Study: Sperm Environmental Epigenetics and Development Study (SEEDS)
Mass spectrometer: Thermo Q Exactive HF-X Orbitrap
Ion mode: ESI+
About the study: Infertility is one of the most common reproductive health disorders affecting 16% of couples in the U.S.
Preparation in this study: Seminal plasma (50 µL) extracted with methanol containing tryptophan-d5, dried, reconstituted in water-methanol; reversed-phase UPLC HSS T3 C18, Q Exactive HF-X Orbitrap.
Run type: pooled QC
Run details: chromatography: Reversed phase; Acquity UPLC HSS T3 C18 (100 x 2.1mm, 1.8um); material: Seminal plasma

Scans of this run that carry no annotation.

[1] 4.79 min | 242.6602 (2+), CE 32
- 84.0446: 13
- 84.0808: 61
- 86.0965: 100
- 104.1069: 6
- 129.0669: 11
- 129.1022: 21
- 130.0865: 66
- 147.1129: 55
- 156.0469: 7
- 183.9122: 25
- 193.1309: 4
- 197.1286: 29
- 201.9231: 7
- 227.9380: 8
- 229.0008: 6
- 260.1957: 7
- 274.1867: 4
- 373.2567: 5

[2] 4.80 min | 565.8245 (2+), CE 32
- 84.0808: 32
- 86.0965: 28
- 129.1024: 100
- 130.0499: 7
- 147.0767: 11
- 186.1237: 17
- 215.1390: 11
- 234.1087: 10
- 240.1344: 13
- 243.1338: 7
- 371.2278: 6
- 419.2252: 9
- 444.7615: 15
- 484.3137: 8
- 548.2689: 9
- 565.8246: 77
- 647.3375: 11
- 760.4211: 7

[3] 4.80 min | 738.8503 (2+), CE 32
- 102.0552: 4
- 110.0711: 6
- 129.1024: 11
- 239.1519: 5
- 355.1621: 5
- 477.2468: 4
- 552.2974: 5
- 576.3110: 5
- 609.8068: 6
- 665.3333: 3
- 674.3336: 16
- 674.8214: 6
- 691.3219: 4
- 695.2984: 5
- 729.8453: 16
- 730.3395: 6
- 738.8538: 100
- 819.4558: 4

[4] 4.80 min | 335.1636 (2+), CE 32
- 70.0652: 36
- 72.0441: 19
- 74.0601: 45
- 86.0962: 20
- 110.0715: 100
- 118.0501: 48
- 160.0603: 20
- 173.1278: 16
- 187.0710: 14
- 187.1066: 77
- 205.0837: 30
- 235.1211: 15
- 251.1506: 49
- 320.1722: 16
- 321.0495: 17
- 324.1651: 27
- 338.1817: 19
- 437.2463: 21

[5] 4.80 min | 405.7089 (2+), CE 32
- 84.0809: 33
- 86.0965: 57
- 87.0554: 21
- 95.0605: 14
- 110.0714: 53
- 129.1024: 41
- 136.0872: 45
- 156.0771: 14
- 164.0820: 29
- 227.1393: 22
- 292.1400: 21
- 309.6545: 14
- 318.6596: 14
- 327.1723: 20
- 361.2049: 11
- 375.2003: 18
- 383.7138: 100
- 384.2151: 35

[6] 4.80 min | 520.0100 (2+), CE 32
- 72.0810: 37
- 74.0604: 18
- 84.0445: 45
- 84.0809: 25
- 86.0966: 100
- 101.0712: 13
- 102.0552: 20
- 110.0716: 63
- 129.1024: 25
- 130.0497: 19
- 131.1183: 14
- 136.0760: 20
- 147.0770: 22
- 203.1026: 13
- 210.0526: 18
- 269.1255: 25
- 273.1196: 23
- 575.2850: 14

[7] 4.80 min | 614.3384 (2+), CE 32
- 86.0966: 15
- 101.0702: 7
- 110.0715: 52
- 129.1021: 36
- 130.1062: 5
- 187.1428: 6
- 201.1230: 24
- 266.1613: 5
- 302.7722: 6
- 547.3184: 7
- 561.8159: 9
- 562.3380: 7
- 585.6065: 8
- 605.3218: 6
- 614.3345: 100
- 722.0320: 10

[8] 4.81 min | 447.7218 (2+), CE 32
- 65.0575: 13
- 70.0651: 41
- 72.0806: 43
- 84.0441: 58
- 84.0806: 59
- 86.0964: 31
- 88.0408: 14
- 88.9942: 14
- 101.0709: 18
- 105.0663: 23
- 110.0716: 100
- 129.1022: 62
- 131.1435: 15
- 145.8586: 19
- 201.1262: 32
- 295.4465: 18
- 301.2708: 19

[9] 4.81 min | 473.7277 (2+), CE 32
- 70.0654: 35
- 72.0808: 60
- 84.0440: 44
- 84.0808: 53
- 101.0710: 18
- 102.0554: 42
- 110.0717: 37
- 118.0868: 18
- 129.1024: 100
- 141.0664: 73
- 159.0766: 86
- 187.0715: 65
- 239.1511: 24
- 240.1361: 35
- 355.1645: 26
- 361.2076: 21
- 489.2626: 19
- 760.3774: 40

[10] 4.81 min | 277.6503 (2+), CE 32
- 74.0602: 45
- 84.0444: 17
- 86.0969: 22
- 88.0388: 10
- 110.0715: 76
- 116.0711: 15
- 120.0810: 100
- 130.0665: 20
- 159.0910: 11
- 188.0699: 10
- 206.0922: 18
- 231.1150: 18
- 246.0863: 15
- 251.1525: 13
- 259.1146: 10
- 263.6080: 16
- 338.1831: 14
- 453.2469: 11

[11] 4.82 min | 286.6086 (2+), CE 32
- 88.0394: 16
- 110.0715: 49
- 130.0654: 100
- 146.0602: 9
- 159.0919: 21
- 170.0600: 18
- 188.0707: 48
- 206.0927: 33
- 225.0983: 13
- 233.5948: 10
- 235.0827: 9
- 236.0664: 11
- 246.0876: 20
- 253.0931: 47
- 254.6006: 17
- 255.0946: 13
- 263.6057: 59
- 264.1080: 15

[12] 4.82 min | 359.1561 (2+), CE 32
- 70.0652: 32
- 72.0809: 46
- 84.0443: 33
- 88.0394: 39
- 102.0553: 31
- 112.0871: 20
- 130.0498: 27
- 140.0347: 18
- 148.0606: 26
- 152.0706: 35
- 157.1087: 13
- 213.1244: 26
- 239.1023: 26
- 257.1131: 36
- 259.0922: 13
- 336.1656: 13
- 415.1926: 16
- 433.2036: 100

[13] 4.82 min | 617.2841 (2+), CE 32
- 101.0712: 20
- 102.0551: 69
- 110.0716: 24
- 129.1025: 47
- 130.0500: 91
- 147.0767: 100
- 217.0810: 24
- 234.1084: 82
- 239.1501: 14
- 240.1340: 20
- 241.0823: 17
- 259.0929: 48
- 355.1614: 32
- 552.7574: 27
- 553.2584: 17
- 576.2979: 17
- 617.2882: 96
- 975.4868: 20

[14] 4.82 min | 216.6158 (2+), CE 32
- 84.0444: 20
- 86.0965: 68
- 88.0396: 10
- 99.0805: 11
- 102.0549: 23
- 110.0716: 100
- 136.0758: 44
- 138.0660: 10
- 166.0620: 10
- 181.0608: 19
- 186.9701: 11
- 189.0209: 8
- 202.9651: 17
- 203.0172: 17
- 251.1520: 9
- 273.1342: 8
- 301.1272: 13
- 319.1401: 31

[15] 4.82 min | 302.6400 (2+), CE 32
- 55.4917: 41
- 73.2252: 35
- 85.0287: 52
- 90.0547: 70
- 110.0716: 100
- 136.0751: 42
- 225.1128: 41
- 284.0421: 42
- 284.1045: 48
- 301.1260: 75

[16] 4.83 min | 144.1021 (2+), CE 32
- 71.0491: 9
- 82.9332: 6
- 84.0441: 10
- 84.9599: 100
- 88.0389: 7
- 98.0602: 71
- 98.0965: 30
- 98.9866: 11
- 99.0443: 46
- 102.9695: 7
- 116.0702: 5
- 116.9977: 6
- 118.9543: 19
- 127.0391: 14
- 130.9545: 8
- 130.9822: 12
- 144.1037: 34
- 146.9864: 7

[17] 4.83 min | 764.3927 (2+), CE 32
- 110.0715: 28
- 129.1027: 7
- 130.0499: 19
- 147.0768: 40
- 166.0612: 20
- 195.0871: 6
- 209.1411: 8
- 218.1139: 10
- 220.1086: 16
- 237.1343: 38
- 294.1574: 13
- 362.1644: 12
- 691.3608: 12
- 691.8654: 9
- 755.3791: 7
- 755.8712: 7
- 764.3872: 100
- 1291.6488: 7

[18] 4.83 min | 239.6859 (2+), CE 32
- 58.0655: 7
- 78.8031: 6
- 129.1023: 17
- 131.1191: 12
- 161.9214: 7
- 181.9163: 14
- 194.1207: 7
- 209.0676: 10
- 211.0300: 13
- 213.1631: 35
- 213.6637: 8
- 222.1680: 67
- 224.9664: 19
- 225.0420: 100
- 226.0456: 18
- 227.0239: 30
- 230.6810: 20
- 231.1752: 15

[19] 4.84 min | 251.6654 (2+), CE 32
- 62.7801: 2
- 86.0960: 3
- 138.0527: 100
- 139.0556: 5
- 152.0700: 3
- 154.0840: 55
- 155.0878: 3

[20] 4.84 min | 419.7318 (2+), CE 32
- 72.0808: 87
- 84.0445: 17
- 84.0811: 34
- 86.0960: 25
- 87.0555: 20
- 110.0714: 100
- 127.0871: 21
- 129.1021: 64
- 141.1030: 18
- 152.1438: 20
- 156.0771: 37
- 169.0974: 22
- 186.1242: 59
- 221.1078: 11
- 407.8580: 15
- 411.7248: 12
- 463.2060: 14
- 521.7446: 25

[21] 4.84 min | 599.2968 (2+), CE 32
- 110.0715: 43
- 127.0869: 10
- 141.1024: 15
- 169.0973: 14
- 186.1239: 70
- 214.1186: 26
- 243.1090: 9
- 492.7412: 8
- 546.7769: 8
- 547.2745: 7
- 590.2945: 9
- 590.7885: 11
- 599.2979: 100
- 756.3638: 7
- 885.4067: 10
- 955.4879: 6
- 984.4758: 18
- 985.4741: 7

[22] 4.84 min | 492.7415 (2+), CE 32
- 72.0809: 56
- 102.0550: 7
- 110.0714: 100
- 164.1182: 6
- 201.1235: 17
- 225.0980: 6
- 229.1183: 13
- 239.1514: 6
- 243.1086: 7
- 378.6856: 10
- 426.2222: 18
- 426.7231: 7
- 440.2193: 13
- 449.2256: 7
- 483.7363: 18
- 484.2376: 8
- 492.7413: 84
- 742.3740: 8

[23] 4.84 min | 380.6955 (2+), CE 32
- 70.0289: 25
- 72.0809: 100
- 84.0808: 15
- 101.0711: 9
- 110.0716: 7
- 118.0863: 12
- 127.0505: 7
- 129.1024: 61
- 145.0609: 14
- 173.0559: 14
- 226.1187: 24
- 239.1503: 15
- 240.1339: 17
- 244.1291: 8
- 355.1611: 8
- 361.2077: 9
- 472.2435: 9
- 489.2679: 8

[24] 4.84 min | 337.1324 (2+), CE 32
- 56.0499: 8
- 74.0602: 29
- 102.0552: 20
- 110.0718: 31
- 120.0657: 47
- 130.0654: 100
- 131.0690: 7
- 206.0927: 7
- 213.0993: 7
- 225.0988: 14
- 235.0765: 6
- 236.0665: 9
- 253.0933: 55
- 263.6066: 15
- 291.6204: 6
- 350.1104: 9
- 368.1196: 32
- 526.2007: 7

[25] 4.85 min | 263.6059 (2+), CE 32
- 88.0393: 25
- 110.0715: 66
- 132.0805: 14
- 159.0917: 49
- 190.0609: 9
- 206.0925: 100
- 206.5953: 18
- 211.0853: 8
- 233.5946: 18
- 237.0840: 11
- 246.0874: 38
- 248.9671: 7
- 253.0922: 13
- 254.5993: 26
- 255.0948: 24
- 256.1071: 8
- 263.6048: 33
- 274.1189: 17

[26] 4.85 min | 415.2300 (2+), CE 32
- 70.0654: 11
- 72.0809: 23
- 84.0445: 13
- 86.0966: 6
- 110.0723: 6
- 112.0870: 7
- 127.0865: 9
- 185.0925: 20
- 186.1241: 15
- 222.6562: 8
- 230.6357: 7
- 287.1776: 13
- 336.6750: 39
- 337.1761: 11
- 358.6883: 8
- 393.2169: 100
- 393.7189: 32
- 415.2311: 56

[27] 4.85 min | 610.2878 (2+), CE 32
- 110.0715: 10
- 141.1025: 2
- 169.0977: 2
- 186.1239: 10
- 214.1183: 4
- 265.0910: 2
- 475.2391: 3
- 489.2377: 5
- 498.2433: 3
- 543.7690: 6
- 544.2689: 2
- 557.7667: 8
- 558.2664: 5
- 566.7708: 3
- 601.2872: 4
- 601.7776: 6
- 602.2704: 2
- 610.2890: 100

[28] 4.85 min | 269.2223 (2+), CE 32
- 58.0654: 23
- 81.0701: 87
- 84.0809: 36
- 99.0805: 59
- 112.1122: 81
- 129.1393: 25
- 182.0588: 28
- 195.6615: 16
- 202.6689: 23
- 210.0528: 75
- 211.1814: 15
- 221.1537: 16
- 242.6999: 24
- 251.7041: 42
- 260.2155: 57
- 260.7118: 48
- 269.2221: 100
- 421.3501: 16

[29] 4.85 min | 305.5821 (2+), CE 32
- 57.0625: 8
- 70.0653: 11
- 73.8544: 9
- 90.2498: 10
- 110.0725: 15
- 130.0657: 100
- 153.9229: 10
- 172.6016: 11
- 173.1291: 12
- 200.8582: 8
- 202.8751: 14
- 217.1050: 15
- 218.8682: 24
- 220.8842: 16
- 290.9264: 11
- 296.5774: 14
- 302.7737: 15
- 305.5793: 18

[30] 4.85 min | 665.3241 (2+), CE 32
- 101.0711: 8
- 110.0713: 34
- 129.1025: 33
- 136.0770: 9
- 153.6470: 6
- 262.9838: 5
- 355.1620: 7
- 655.8090: 8
- 656.3309: 9
- 665.3278: 100
- 691.3585: 8
- 753.6747: 6
- 781.3054: 8

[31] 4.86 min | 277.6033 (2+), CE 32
- 84.0445: 77
- 88.0396: 25
- 110.0715: 86
- 124.9900: 25
- 130.0650: 34
- 185.1063: 34
- 188.0697: 23
- 205.9880: 32
- 206.0924: 38
- 218.8680: 45
- 231.1123: 79
- 235.1698: 46
- 246.0891: 33
- 259.1136: 43
- 263.6053: 47
- 287.1794: 27
- 351.6996: 100
- 352.2004: 22

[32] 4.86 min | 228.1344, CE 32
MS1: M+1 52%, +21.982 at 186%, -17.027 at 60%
- 69.0700: 2
- 70.0654: 8
- 86.0965: 53
- 113.0345: 4
- 116.0707: 100
- 141.1024: 6
- 169.0973: 11
- 183.9123: 4
- 211.1078: 25

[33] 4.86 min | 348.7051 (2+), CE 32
- 70.0657: 8
- 72.0812: 27
- 84.0440: 7
- 84.0812: 22
- 86.0965: 100
- 88.0392: 8
- 110.0718: 52
- 127.0490: 8
- 129.1026: 44
- 226.1183: 33
- 240.1361: 9
- 251.1443: 11
- 261.0595: 21
- 280.1650: 17
- 284.1721: 9
- 327.2636: 8
- 348.7007: 26
- 583.3192: 22

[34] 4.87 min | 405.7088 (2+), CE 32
- 62.9094: 14
- 66.1841: 13
- 69.7808: 13
- 70.0651: 21
- 72.0806: 100
- 84.0445: 32
- 84.0814: 53
- 86.0964: 25
- 110.0712: 56
- 129.1022: 79
- 247.1158: 15
- 263.2123: 15
- 302.1171: 20
- 302.8222: 15
- 312.1258: 18
- 396.6472: 45

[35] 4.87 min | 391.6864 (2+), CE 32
- 70.0288: 5
- 72.0809: 49
- 84.0442: 5
- 84.0809: 6
- 101.0713: 7
- 129.1024: 17
- 149.0231: 5
- 239.1512: 8
- 240.1333: 8
- 272.1248: 4
- 334.1731: 5
- 342.1528: 17
- 361.2077: 5
- 368.6839: 5
- 382.6809: 4
- 383.1766: 9
- 391.6869: 100
- 683.3015: 5

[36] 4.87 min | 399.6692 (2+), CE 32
- 72.0809: 95
- 87.0554: 12
- 110.0716: 100
- 127.0861: 22
- 141.1032: 15
- 169.0984: 13
- 186.1238: 54
- 201.1227: 12
- 365.1798: 14
- 378.6873: 12
- 388.5152: 26
- 388.8508: 12
- 426.2205: 16
- 443.2070: 22
- 443.7082: 13
- 483.7314: 14
- 492.7412: 56
- 493.2369: 13

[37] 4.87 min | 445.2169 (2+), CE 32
- 72.0809: 100
- 84.0446: 40
- 84.0809: 21
- 101.0712: 12
- 102.0550: 19
- 118.0864: 21
- 129.1024: 66
- 181.0612: 14
- 239.1504: 19
- 240.1340: 25
- 337.1506: 23
- 355.1615: 63
- 361.2087: 26
- 383.1570: 15
- 471.2564: 12
- 472.2434: 18
- 489.2679: 19
- 754.3354: 12

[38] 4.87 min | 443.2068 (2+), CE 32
- 72.0808: 9
- 84.0445: 10
- 102.0551: 9
- 110.0714: 100
- 183.1129: 12
- 201.1235: 11
- 367.6819: 15
- 376.6879: 22
- 378.6873: 8
- 381.6780: 7
- 390.6844: 22
- 399.6923: 9
- 425.1948: 7
- 434.2015: 41
- 434.7044: 15
- 486.2699: 6
- 615.3153: 7
- 643.3058: 12

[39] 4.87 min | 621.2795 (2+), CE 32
- 110.0713: 18
- 129.1020: 12
- 156.0768: 4
- 186.1232: 9
- 214.1188: 4
- 554.7546: 4
- 568.7558: 5
- 569.2580: 4
- 603.2408: 4
- 606.2830: 14
- 606.6035: 8
- 606.9444: 4
- 612.2654: 10
- 612.7637: 13
- 613.2668: 5
- 621.2753: 100
- 677.3633: 7
- 808.8502: 6

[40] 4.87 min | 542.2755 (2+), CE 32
- 84.0445: 23
- 86.0964: 12
- 110.0715: 72
- 129.1025: 10
- 130.0500: 14
- 147.0764: 12
- 171.1493: 32
- 199.1441: 12
- 201.1235: 35
- 202.1272: 7
- 489.7502: 11
- 533.2748: 10
- 533.7738: 8
- 542.2764: 100
- 673.0347: 8
- 673.3712: 7
- 841.4471: 7
- 885.4070: 14

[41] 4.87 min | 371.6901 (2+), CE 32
- 55.0546: 11
- 72.0809: 100
- 87.0554: 13
- 102.0551: 7
- 110.0715: 56
- 127.0868: 19
- 141.1024: 11
- 152.0707: 9
- 156.0770: 34
- 169.0973: 9
- 186.1239: 29
- 201.1235: 8
- 335.1695: 8
- 359.5055: 10
- 359.8391: 8
- 399.6911: 10
- 449.2257: 14
- 449.7264: 9

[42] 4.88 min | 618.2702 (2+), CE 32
- 86.0964: 12
- 101.0710: 4
- 110.0713: 26
- 129.1024: 15
- 156.0769: 9
- 338.6550: 7
- 347.1638: 13
- 368.1774: 11
- 565.7489: 5
- 579.9370: 6
- 580.2812: 5
- 603.2632: 5
- 609.2713: 11
- 609.7614: 13
- 610.2543: 4
- 613.2958: 5
- 618.2725: 100
- 800.8492: 4

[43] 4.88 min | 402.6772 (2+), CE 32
- 70.0287: 7
- 70.0649: 9
- 72.0810: 40
- 84.0444: 8
- 84.0808: 13
- 86.0967: 7
- 110.0708: 21
- 129.1026: 12
- 220.3014: 5
- 353.1368: 13
- 393.1771: 6
- 402.6755: 100
- 435.2338: 11
- 568.2731: 8
- 667.3331: 7
- 722.6834: 5
- 782.3596: 22
- 783.3470: 7

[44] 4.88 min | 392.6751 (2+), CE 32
- 55.0546: 12
- 70.0287: 9
- 70.0653: 52
- 72.0809: 100
- 73.0845: 8
- 84.0444: 13
- 84.0808: 19
- 86.0966: 14
- 101.0709: 14
- 110.0716: 22
- 118.0860: 6
- 129.1024: 27
- 187.1440: 32
- 226.1187: 7
- 342.6536: 10
- 383.6688: 22
- 384.1665: 8
- 392.6789: 55

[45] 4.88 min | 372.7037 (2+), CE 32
- 72.0809: 100
- 73.0844: 16
- 84.0444: 13
- 102.0550: 14
- 110.0715: 46
- 111.0753: 11
- 127.0863: 15
- 129.1026: 21
- 156.0768: 28
- 186.1241: 21
- 226.1187: 17
- 316.1619: 20
- 360.5080: 15
- 360.8420: 23
- 372.7031: 38
- 401.1948: 12
- 450.7301: 20
- 451.2303: 13

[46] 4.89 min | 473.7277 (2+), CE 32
- 72.0810: 72
- 84.0446: 34
- 84.0809: 35
- 102.0548: 35
- 118.0863: 23
- 124.0389: 21
- 129.1023: 78
- 141.0658: 84
- 159.0768: 100
- 187.0722: 65
- 239.1536: 24
- 240.1344: 34
- 272.1262: 17
- 355.1656: 21
- 361.2084: 28
- 380.6907: 25
- 473.7267: 17
- 760.3875: 34

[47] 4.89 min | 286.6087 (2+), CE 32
- 70.0651: 21
- 72.0808: 18
- 110.0714: 100
- 111.0739: 23
- 112.0871: 11
- 130.0655: 54
- 156.0774: 32
- 170.0597: 14
- 188.0713: 26
- 206.0937: 18
- 211.1049: 12
- 212.0692: 12
- 253.0941: 24
- 263.6047: 33
- 264.1078: 12
- 268.1105: 13
- 388.1991: 14
- 416.1906: 12

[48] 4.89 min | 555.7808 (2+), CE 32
- 88.0394: 7
- 110.0715: 27
- 127.0865: 14
- 141.1023: 20
- 156.0770: 37
- 169.0976: 18
- 186.1239: 100
- 214.1187: 35
- 229.1192: 7
- 313.1872: 7
- 449.2251: 15
- 547.2685: 8
- 555.7794: 89
- 669.3313: 12
- 760.3807: 8
- 798.3761: 18
- 897.4437: 31
- 898.4462: 12

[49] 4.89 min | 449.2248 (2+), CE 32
- 72.0809: 69
- 102.0549: 6
- 110.0714: 48
- 112.0870: 4
- 156.0770: 46
- 183.1131: 5
- 201.1236: 18
- 229.1182: 12
- 239.1509: 5
- 241.1287: 4
- 267.1090: 5
- 335.1695: 13
- 399.6895: 5
- 426.2218: 5
- 449.2253: 100
- 669.3309: 7
- 742.3711: 7
- 798.3804: 4

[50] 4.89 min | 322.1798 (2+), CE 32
- 70.0655: 8
- 84.0443: 5
- 86.0967: 10
- 110.0599: 4
- 112.0872: 6
- 128.0707: 4
- 166.1152: 7
- 175.1190: 6
- 222.1221: 4
- 222.6571: 13
- 223.1567: 3
- 234.6362: 3
- 243.6430: 53
- 244.1446: 10
- 278.6636: 3
- 291.6726: 5
- 300.1850: 100
- 300.6865: 30

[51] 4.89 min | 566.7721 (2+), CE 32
- 110.0714: 9
- 141.1030: 2
- 156.0770: 4
- 169.0978: 2
- 178.0593: 2
- 186.1241: 11
- 214.1181: 5
- 433.7209: 5
- 434.2181: 2
- 475.2407: 2
- 489.2383: 3
- 489.7306: 4
- 498.2426: 43
- 498.7435: 17
- 558.2609: 4
- 558.7586: 2
- 566.7720: 100
- 973.5044: 2

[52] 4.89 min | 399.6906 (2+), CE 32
- 70.0649: 9
- 72.0809: 52
- 84.0440: 15
- 102.0544: 12
- 110.0714: 100
- 141.1021: 9
- 156.0770: 35
- 183.1140: 16
- 186.1232: 29
- 201.1230: 14
- 367.6826: 9
- 376.6893: 9
- 388.5138: 15
- 390.6855: 36
- 391.1837: 8
- 399.6892: 70
- 443.2048: 15
- 492.7377: 20

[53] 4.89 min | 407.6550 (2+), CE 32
- 70.0290: 15
- 70.0654: 25
- 72.0810: 100
- 84.0447: 15
- 84.0807: 32
- 86.0965: 12
- 87.0554: 9
- 101.0713: 10
- 110.0713: 34
- 118.0861: 12
- 129.1030: 21
- 186.1240: 10
- 282.5999: 10
- 313.1220: 19
- 349.1165: 31
- 350.1419: 17
- 398.6461: 11
- 407.6588: 21

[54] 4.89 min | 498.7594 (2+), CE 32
- 70.0652: 6
- 72.0808: 81
- 84.0445: 5
- 110.0714: 27
- 156.0770: 35
- 171.1492: 46
- 183.1136: 5
- 199.1442: 16
- 201.1238: 7
- 247.0916: 6
- 399.6905: 6
- 449.2244: 13
- 498.7592: 100
- 609.8063: 8
- 661.3163: 6
- 669.3329: 8
- 798.3753: 22
- 841.4464: 6

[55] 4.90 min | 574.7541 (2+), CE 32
- 110.0715: 20
- 156.0769: 9
- 186.1242: 5
- 338.6539: 11
- 347.1657: 38
- 347.6658: 10
- 359.6669: 6
- 368.1765: 29
- 368.6776: 9
- 396.1518: 7
- 432.6961: 7
- 497.2189: 7
- 506.2249: 13
- 506.7289: 5
- 565.7488: 9
- 566.2446: 14
- 566.7447: 4
- 574.7547: 100

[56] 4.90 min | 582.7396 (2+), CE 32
- 110.0714: 43
- 112.0868: 18
- 141.1024: 18
- 156.0769: 27
- 169.0973: 17
- 186.1241: 67
- 214.1189: 23
- 376.1660: 13
- 379.1070: 13
- 462.2071: 21
- 505.2082: 12
- 524.2328: 14
- 530.7314: 21
- 531.2350: 14
- 560.2415: 21
- 573.7403: 24
- 574.2330: 19
- 582.7413: 100

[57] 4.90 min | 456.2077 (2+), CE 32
- 67.2005: 10
- 70.0655: 100
- 72.0810: 51
- 84.0449: 26
- 84.0813: 21
- 86.0963: 17
- 102.0551: 16
- 110.0714: 57
- 112.0868: 86
- 129.1027: 20
- 156.0784: 17
- 201.1225: 13
- 355.1642: 14
- 447.2012: 42
- 447.7006: 18
- 598.6264: 14

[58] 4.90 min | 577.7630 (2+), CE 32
- 84.0447: 23
- 84.0808: 22
- 86.0965: 37
- 87.0555: 24
- 101.0711: 19
- 110.0716: 43
- 129.1025: 28
- 132.0770: 45
- 187.1448: 38
- 226.0799: 27
- 243.1079: 47
- 509.2335: 24
- 577.7643: 100
- 584.6001: 51
- 584.9293: 38
- 585.2620: 22
- 876.3920: 35
- 876.8949: 27

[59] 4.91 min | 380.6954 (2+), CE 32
- 70.0294: 23
- 72.0808: 100
- 84.0811: 23
- 118.0872: 18
- 129.1021: 65
- 145.0614: 20
- 173.0565: 11
- 226.1201: 34
- 239.1512: 17
- 240.1339: 21
- 244.1302: 15
- 302.7704: 12
- 355.1626: 10
- 361.2041: 11
- 380.6998: 10
- 471.2564: 12
- 472.2325: 10
- 489.2681: 16

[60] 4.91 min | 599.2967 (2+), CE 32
- 110.0714: 47
- 126.0557: 12
- 127.0865: 10
- 141.1021: 12
- 144.0646: 10
- 169.0963: 10
- 186.1239: 54
- 201.1219: 10
- 214.1176: 19
- 274.0895: 12
- 546.7803: 11
- 570.8234: 16
- 590.2903: 12
- 599.2975: 100
- 672.3538: 12
- 885.4200: 10
- 984.4816: 16
- 1140.6270: 10

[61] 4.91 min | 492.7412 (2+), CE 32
- 70.0655: 32
- 72.0809: 53
- 84.0442: 41
- 84.0811: 24
- 86.0965: 23
- 101.0708: 16
- 102.0553: 15
- 110.0714: 100
- 129.1022: 49
- 156.0779: 11
- 185.0931: 12
- 201.1238: 20
- 239.1541: 12
- 426.2281: 17
- 477.2386: 14
- 483.7375: 17
- 492.7422: 74
- 609.8007: 13

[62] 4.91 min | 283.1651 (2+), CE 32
- 110.0717: 34
- 205.1525: 15
- 219.1501: 36
- 219.6493: 11
- 228.1546: 42
- 228.6525: 10
- 237.1607: 13
- 242.1530: 13
- 251.1570: 57
- 251.6558: 22
- 255.0434: 10
- 260.1625: 83
- 260.6635: 23
- 265.0258: 10
- 274.1600: 26
- 283.1654: 100
- 285.0108: 27
- 301.0607: 25

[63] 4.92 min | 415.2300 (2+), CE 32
- 70.0652: 12
- 84.0446: 15
- 86.0964: 9
- 102.0551: 7
- 112.0869: 6
- 128.0707: 6
- 185.0921: 20
- 201.1238: 6
- 213.0867: 6
- 222.6572: 7
- 230.6363: 6
- 287.1775: 13
- 336.6748: 39
- 337.1770: 9
- 358.6877: 8
- 393.2169: 100
- 393.7180: 31
- 415.2304: 60

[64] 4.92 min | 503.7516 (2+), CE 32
- 70.0651: 35
- 72.0809: 88
- 84.0442: 32
- 86.0967: 31
- 100.0760: 75
- 102.0549: 27
- 110.0714: 100
- 126.0553: 25
- 156.0770: 52
- 213.1241: 44
- 310.1774: 70
- 356.1089: 19
- 407.2261: 29
- 454.2157: 20
- 486.2280: 39
- 503.7554: 58
- 808.3589: 21
- 907.4350: 29

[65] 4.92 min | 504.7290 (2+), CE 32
- 70.0653: 50
- 72.0808: 52
- 84.0443: 34
- 84.0816: 15
- 86.0965: 37
- 98.0605: 22
- 100.0758: 38
- 102.0545: 31
- 110.0716: 72
- 126.0555: 39
- 156.0776: 27
- 195.1135: 34
- 213.1233: 90
- 226.0818: 18
- 310.1758: 100
- 356.1103: 32
- 407.2318: 30
- 486.2212: 53

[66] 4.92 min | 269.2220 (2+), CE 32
- 58.0657: 8
- 81.0703: 52
- 84.0810: 20
- 98.0966: 10
- 99.0807: 40
- 112.1122: 32
- 129.1388: 11
- 202.6667: 12
- 209.0784: 46
- 210.0841: 100
- 211.1805: 10
- 221.1556: 12
- 251.2056: 10
- 251.7055: 14
- 260.2187: 14
- 260.7112: 17
- 269.2252: 41
- 421.3551: 14

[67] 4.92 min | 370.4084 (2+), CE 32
- 72.0810: 100
- 76.3652: 12
- 110.0720: 75
- 127.0859: 18
- 141.1031: 15
- 156.0771: 45
- 169.0972: 15
- 186.1234: 46
- 198.3214: 13
- 201.1235: 17
- 229.1207: 14
- 302.8159: 21
- 335.1701: 21
- 336.1642: 16
- 359.5086: 34
- 390.6798: 27
- 399.6894: 39
- 449.2199: 55

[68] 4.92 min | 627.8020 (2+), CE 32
- 101.0698: 13
- 110.0716: 71
- 129.1021: 27
- 136.0762: 19
- 156.0776: 31
- 169.0982: 10
- 186.1236: 55
- 187.1432: 13
- 214.1177: 16
- 256.1299: 14
- 450.8893: 9
- 618.7977: 23
- 619.2840: 14
- 627.8036: 100
- 729.8604: 11
- 752.3647: 12
- 1041.4908: 17
- 1042.4779: 10

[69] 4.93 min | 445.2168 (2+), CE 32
- 70.0656: 9
- 72.0811: 26
- 84.0445: 100
- 84.0808: 28
- 86.0965: 55
- 88.0391: 12
- 101.0711: 17
- 102.0548: 17
- 110.0715: 67
- 129.1026: 34
- 130.0495: 27
- 136.0760: 8
- 147.0759: 10
- 156.1026: 8
- 183.1144: 8
- 201.1235: 67
- 241.0808: 12
- 355.1608: 11

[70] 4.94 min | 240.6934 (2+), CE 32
- 58.0658: 13
- 72.0814: 11
- 112.1128: 10
- 165.1347: 10
- 167.1313: 15
- 213.0084: 10
- 214.1695: 52
- 214.6718: 14
- 222.6825: 31
- 223.1756: 100
- 223.6786: 26
- 226.0432: 9
- 227.0195: 29
- 229.0014: 21
- 231.6874: 30
- 232.1878: 12
- 243.0206: 10
- 423.3234: 9

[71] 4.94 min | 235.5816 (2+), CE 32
- 86.0965: 13
- 119.0734: 9
- 169.0621: 8
- 178.0688: 18
- 187.0734: 60
- 187.5742: 8
- 190.1233: 100
- 190.5638: 14
- 199.0741: 42
- 199.5706: 20
- 208.0802: 8
- 213.0715: 9
- 221.9795: 8
- 225.0204: 9
- 226.5753: 9
- 227.0677: 9
- 235.5817: 66
- 243.0295: 11

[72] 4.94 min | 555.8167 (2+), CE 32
- 84.0445: 66
- 86.0964: 36
- 101.0711: 19
- 110.0717: 87
- 129.1022: 19
- 130.0501: 40
- 141.1016: 21
- 147.0764: 34
- 156.0767: 14
- 186.1243: 35
- 201.1234: 100
- 202.1253: 13
- 229.1168: 21
- 653.3342: 13
- 658.9993: 17
- 659.3393: 19
- 692.0245: 16
- 692.3627: 22

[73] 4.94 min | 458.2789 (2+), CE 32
- 72.0808: 9
- 84.0443: 9
- 84.0809: 47
- 86.0965: 95
- 102.0550: 10
- 110.0716: 12
- 129.1024: 67
- 130.0867: 8
- 204.1348: 31
- 215.1398: 25
- 240.1357: 11
- 243.1337: 15
- 315.1644: 12
- 333.1793: 9
- 432.2456: 10
- 458.2802: 100
- 545.3264: 13
- 673.4241: 18

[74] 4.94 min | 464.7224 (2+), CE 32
- 71.0530: 29
- 72.0809: 53
- 84.0444: 45
- 84.0807: 70
- 86.0963: 41
- 110.0714: 100
- 129.1029: 58
- 136.0761: 42
- 156.0771: 34
- 159.0770: 38
- 187.0698: 28
- 192.3214: 34
- 244.3000: 32
- 302.7960: 53
